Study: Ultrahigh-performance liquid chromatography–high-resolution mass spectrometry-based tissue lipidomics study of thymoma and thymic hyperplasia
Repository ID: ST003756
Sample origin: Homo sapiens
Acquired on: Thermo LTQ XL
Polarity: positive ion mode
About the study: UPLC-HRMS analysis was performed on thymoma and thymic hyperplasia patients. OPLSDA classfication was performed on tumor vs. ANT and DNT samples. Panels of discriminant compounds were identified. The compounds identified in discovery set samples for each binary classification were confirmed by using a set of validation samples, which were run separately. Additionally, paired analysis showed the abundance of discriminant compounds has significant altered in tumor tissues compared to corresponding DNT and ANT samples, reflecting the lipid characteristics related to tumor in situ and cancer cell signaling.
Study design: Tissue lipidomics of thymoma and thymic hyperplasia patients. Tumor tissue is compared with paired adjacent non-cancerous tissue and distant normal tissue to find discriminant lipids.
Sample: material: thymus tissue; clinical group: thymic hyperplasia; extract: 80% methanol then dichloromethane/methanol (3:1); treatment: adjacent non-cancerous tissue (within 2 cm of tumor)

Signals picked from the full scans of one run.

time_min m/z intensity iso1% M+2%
8.35 760.844 3.8e4 - -
8.35 429.444 3.4e4 - -
8.35 762.515 3.3e4 - -
8.35 799.981 3.2e4 - -
8.35 761.441 3.0e4 69 -
8.35 196.252 2.9e4 - -
8.35 174.467 2.7e4 - -
8.35 761.213 2.2e4 - -
8.35 241.564 2.2e4 - -
8.35 761.799 2.1e4 - -
8.35 664.458 1.7e4 - -
8.35 766.715 1.5e4 - -
8.36 810.681 9.4e4 - -
8.36 198.120 7.7e4 - -
8.36 837.640 4.4e4 - -
8.36 760.329 3.0e4 - -
8.36 771.625 2.0e4 - -
8.36 761.049 1.9e4 - -
8.36 760.219 1.8e4 - -
8.36 707.582 1.5e4 - -
8.36 283.839 1.3e4 - -
8.37 810.543 8.0e4 50 -
8.37 810.551 7.6e4 53 -
8.39 273.494 2.9e4 - -
8.39 452.481 2.4e4 - -
8.39 756.600 1.5e4 - -
8.39 196.371 1.5e4 - -
8.40 760.500 6.2e4 - -
8.40 202.653 5.6e4 - -
8.40 202.903 3.0e4 - -
8.40 848.555 2.4e4 - -
8.40 930.604 2.3e4 - -
8.40 811.726 2.3e4 - -
8.40 810.376 2.3e4 229 -
8.40 810.365 2.1e4 - -
8.40 881.592 2.0e4 - -
8.42 783.637 1.1e5 - -
8.42 811.533 4.4e4 - -
8.42 200.003 2.0e4 - -
8.42 813.290 1.5e4 - -
